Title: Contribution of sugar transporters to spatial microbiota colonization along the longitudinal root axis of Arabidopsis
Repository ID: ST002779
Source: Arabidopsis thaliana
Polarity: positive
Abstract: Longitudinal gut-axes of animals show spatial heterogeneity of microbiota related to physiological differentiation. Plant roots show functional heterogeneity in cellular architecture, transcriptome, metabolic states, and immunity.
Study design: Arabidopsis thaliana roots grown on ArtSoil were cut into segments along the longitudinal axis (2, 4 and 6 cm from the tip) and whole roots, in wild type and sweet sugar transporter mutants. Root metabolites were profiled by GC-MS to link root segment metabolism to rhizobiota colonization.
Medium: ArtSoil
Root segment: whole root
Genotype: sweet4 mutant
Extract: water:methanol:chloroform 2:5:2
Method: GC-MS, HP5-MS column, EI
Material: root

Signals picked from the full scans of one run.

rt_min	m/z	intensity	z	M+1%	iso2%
11.28	237.0	2.4e3	-	-	-
11.28	186.0	5.4e3	1	20	-
11.28	276.1	5.1e3	1	25	12
11.28	254.0	1.9e3	-	-	-
11.29	224.0	1.7e3	-	-	-
11.29	198.1	1.5e3	-	-	-
11.29	297.1	2.2e3	1	27	-
11.29	248.0	1.4e3	-	-	-
11.32	129.0	3.7e3	-	-	-
11.32	114.0	3.1e3	-	-	-
11.32	204.0	1.5e3	-	-	-
11.32	246.1	1.3e4	-	-	-
11.32	130.0	1.1e4	-	-	-
11.32	214.1	3.9e3	-	-	-
11.32	87.0	3.5e3	-	-	-
11.32	102.0	2.3e3	-	-	-
11.32	219.0	2.0e3	-	-	-
11.33	143.0	1.3e4	-	-	-
11.33	100.0	1.2e4	-	-	-
11.33	172.1	1.1e4	-	-	-
11.33	142.0	1.0e4	-	-	-
11.33	133.0	9.0e3	-	-	-
11.33	144.3	5.5e3	-	-	-
11.33	247.1	4.1e3	-	-	-
11.33	140.0	3.1e3	-	-	-
11.33	221.0	2.8e3	-	-	-
11.33	68.0	2.6e3	-	-	-
11.33	88.0	1.6e3	-	-	-
11.33	146.1	6.5e3	-	-	-
11.33	144.8	4.3e3	-	-	-
11.33	112.0	1.8e3	-	-	-
11.36	299.0	2.5e3	-	-	-
11.38	144.0	3.9e3	-	-	-
11.38	215.1	5.0e3	-	-	-
11.38	217.1	4.9e3	1	23	-
11.38	96.1	4.1e3	-	-	-
11.38	116.0	3.7e3	-	-	-
11.38	110.0	3.0e3	-	-	-
11.38	252.0	2.2e3	-	-	-
11.38	82.0	1.6e3	-	-	-
11.39	111.1	1.3e4	1	15	-
11.39	115.1	1.2e4	-	-	-
11.39	139.1	1.1e4	1	16	23
11.39	143.0	1.0e4	-	-	-
11.39	216.1	8.4e3	-	-	-
11.39	132.1	7.6e3	-	-	-
11.39	95.0	4.9e3	-	-	-
11.39	85.0	3.8e3	-	-	-
11.39	87.0	3.7e3	-	-	-
11.39	129.1	3.4e3	-	-	-
11.39	201.1	3.2e3	-	-	-
11.39	145.0	2.2e3	-	-	-
11.39	228.1	2.0e3	-	-	-
11.39	257.1	1.7e3	-	-	-
11.39	109.1	1.0e4	-	-	-
11.39	113.1	4.1e3	-	-	-
11.39	121.0	2.1e3	-	-	-
11.39	185.0	2.0e3	-	-	-
11.39	125.0	1.6e3	-	-	-
11.39	199.0	1.9e3	-	-	-
11.40	100.0	3.9e3	-	-	-
11.40	171.0	7.3e3	-	-	-
11.40	172.0	2.3e3	-	-	-
11.40	329.1	2.0e3	1	31	-
11.41	206.0	1.6e3	-	-	-
11.46	221.0	3.1e3	-	-	-
11.46	278.2	1.3e4	1	22	8
11.47	243.1	3.0e3	1	25	-
11.47	120.0	3.0e3	-	-	-
11.48	245.0	1.6e3	1	26	-
11.51	342.1	1.0e4	1	35	19
11.51	327.1	2.2e3	-	-	-
11.51	211.0	2.1e3	1	24	-
11.52	447.1	2.3e3	-	-	-
11.53	220.1	2.7e3	-	-	-
11.53	292.1	3.9e3	-	-	-
11.53	217.0	2.9e3	-	-	-
11.53	205.1	2.5e3	-	-	-
11.54	293.1	1.6e3	-	-	-
11.54	317.1	1.6e3	-	-	-
11.54	83.1	4.4e3	-	-	-
11.54	231.1	2.6e3	-	-	-
11.55	191.0	3.8e3	1	24	-
11.59	66.8	2.2e3	-	-	-
11.60	220.1	8.8e3	-	-	-
11.60	218.1	6.9e3	-	-	-
11.61	243.2	4.1e3	1	29	-
11.62	295.1	1.0e4	1	32	20
11.62	356.0	2.7e3	-	-	-
11.62	207.0	1.3e4	1	23	20
11.62	341.0	7.0e3	-	-	-
11.62	281.0	4.6e3	1	29	15
11.62	267.0	3.6e3	1	25	26
11.62	342.0	3.1e3	-	-	-
11.62	343.0	2.0e3	1	27	16
11.62	205.0	1.6e3	-	-	-
11.63	355.1	6.7e3	-	-	-
11.63	324.9	2.7e3	1	34	-
11.63	357.0	1.6e3	1	30	-
11.63	129.0	2.0e3	-	-	-
11.64	219.1	4.7e3	-	-	-
11.64	66.9	1.8e3	-	-	-
11.65	83.1	4.2e3	-	-	-
11.66	159.0	2.4e3	-	-	-
11.66	215.1	1.9e3	-	-	-
11.66	199.0	1.9e3	-	-	-
11.68	244.0	1.5e3	-	-	-
11.69	205.1	2.7e3	-	-	-
11.69	232.0	1.7e3	-	-	-
11.69	292.1	4.8e3	-	-	-
11.69	362.1	2.5e3	1	38	-
11.69	220.1	2.4e3	-	-	-
11.69	102.0	2.1e3	-	-	-
11.69	293.1	1.6e3	-	-	-
11.71	204.0	4.6e3	-	-	-
11.71	144.0	1.5e3	-	-	-
11.73	383.2	4.4e3	1	31	-
11.73	83.0	2.6e3	-	-	-
11.73	363.1	1.8e3	-	-	-
11.73	169.1	2.3e3	-	-	-
11.74	201.1	2.1e3	-	-	-
11.75	129.0	2.8e3	-	-	-
11.76	198.0	3.0e3	-	-	-
11.76	156.0	2.9e3	-	-	-
11.77	185.0	1.5e3	-	-	-
11.78	243.0	1.5e3	-	-	-
11.78	184.0	6.9e3	-	-	-
11.78	224.0	3.7e3	1	25	-
11.79	130.0	1.2e4	-	-	-
11.79	70.1	5.9e3	-	-	-
11.79	110.0	5.8e3	-	-	-
11.79	82.0	1.5e3	-	-	-
11.79	221.0	1.8e3	-	-	-
11.79	299.0	2.4e3	1	28	19
11.80	205.0	1.9e3	-	-	-
11.80	91.1	8.4e3	1	14	-
11.80	84.0	8.0e3	-	-	-
11.80	104.0	3.8e3	-	-	-
11.80	116.0	2.7e3	-	-	-
11.80	144.0	2.2e3	-	-	-
11.80	114.0	1.9e3	-	-	-
11.80	65.0	1.7e3	-	-	-
11.80	250.1	8.6e3	1	22	-
11.80	105.0	7.8e3	-	-	-
11.80	132.0	7.5e3	-	-	-
11.80	146.1	6.6e3	-	-	-
11.80	103.0	6.6e3	-	-	-
11.80	102.0	3.8e3	-	-	-
11.80	66.9	2.3e3	-	-	-
11.80	159.0	2.1e3	-	-	-
11.82	227.0	1.5e3	-	-	-
11.82	153.0	2.8e3	-	-	-
11.82	83.0	2.4e3	-	-	-
11.82	187.1	1.5e3	-	-	-
11.85	66.9	1.5e3	-	-	-
11.88	85.0	2.3e3	-	-	-
11.93	118.0	3.2e3	-	-	-
11.93	128.0	2.4e3	-	-	-
11.93	157.0	2.1e3	-	-	-
11.93	141.0	1.9e3	-	-	-
11.93	244.0	1.5e3	-	-	-
11.93	116.0	8.4e3	-	-	-
11.93	231.1	3.6e3	-	-	-
11.93	143.0	2.7e3	-	-	-
11.93	261.1	1.8e3	1	28	-
11.93	234.1	8.6e3	1	21	10
11.94	221.0	2.2e3	-	-	-
11.94	393.1	1.6e3	1	39	22
11.94	233.0	1.6e3	-	-	-
11.94	191.0	4.3e3	1	24	20
11.94	71.0	4.2e3	-	-	-
11.95	217.1	9.0e3	-	-	-
11.95	218.1	4.8e3	-	-	-
11.95	219.0	1.4e3	-	-	-
11.95	203.0	1.5e3	-	-	-
11.96	155.0	2.0e3	-	-	-
11.98	66.9	2.0e3	-	-	-
11.98	253.0	1.5e3	-	-	-
11.99	211.0	6.6e3	1	18	-
11.99	283.0	2.5e3	-	-	-
11.99	227.0	2.2e3	-	-	-
12.02	157.0	3.1e3	-	-	-
12.03	156.0	6.2e3	-	-	-
12.04	327.1	3.6e3	1	32	22
12.04	254.1	2.0e3	-	-	-
12.04	179.0	1.9e3	1	22	-
12.07	244.0	1.9e3	-	-	-
12.08	217.1	7.9e3	1	22	18
12.12	188.0	1.6e3	-	-	-
12.13	142.1	4.0e3	-	-	-
12.13	159.0	2.1e3	-	-	-
12.13	170.0	1.7e3	-	-	-
12.13	216.0	1.6e3	-	-	-
12.17	203.0	2.4e3	-	-	-
12.17	102.0	2.0e3	-	-	-
12.17	101.0	3.4e3	-	-	-
12.17	113.0	3.1e3	-	-	-
12.17	174.1	3.0e3	-	-	-
12.17	155.0	1.6e3	-	-	-
12.17	112.0	1.5e3	-	-	-
